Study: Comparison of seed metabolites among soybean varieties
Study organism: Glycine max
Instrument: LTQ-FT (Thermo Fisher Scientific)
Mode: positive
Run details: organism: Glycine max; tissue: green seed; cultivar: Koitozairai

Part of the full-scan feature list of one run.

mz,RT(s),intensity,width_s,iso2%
297.836,2124,1.7e3,9,-
297.823,2124,1.6e3,9,-
610.213,2124,1.2e3,19,-
716.580,2124,9.0e2,29,-
893.359,2126,3.6e3,11,-
567.406,2126,2.0e3,14,-
1348.748,2126,1.8e3,9,-
893.657,2126,1.2e3,16,-
304.641,2128,1.6e3,89,-
376.019,2130,2.5e3,36,-
1101.642,2130,1.3e3,15,-
1118.826,2133,1.9e3,24,-
1102.580,2133,1.2e3,44,-
811.443,2133,1.0e3,20,-
1119.870,2133,8.0e2,19,-
1009.502,2136,5.1e3,13,-
714.530,2136,2.1e3,198,-
611.288,2136,1.5e3,163,-
235.177,2138,2.9e3,76,-
714.573,2138,2.5e3,127,-
1139.703,2138,1.4e3,37,-
714.519,2141,5.9e3,183,-
716.559,2141,5.3e3,134,-
714.482,2141,4.1e3,167,-
476.287,2141,2.6e3,13,-
476.262,2141,2.0e3,13,-
551.854,2143,1.7e3,29,-
1119.834,2143,1.5e3,20,-
551.410,2146,1.5e3,20,-
877.496,2146,1.4e3,12,-
716.543,2146,1.1e3,55,-
405.448,2146,7.4e2,23,-
778.538,2148,2.7e3,163,-
1023.553,2148,2.6e3,17,-
378.015,2148,2.1e3,28,-
377.041,2148,2.1e3,20,-
517.337,2151,1.8e3,10,-
1119.641,2151,1.6e3,326,-
810.895,2151,1.4e3,88,-
117.589,2151,9.4e2,15,-
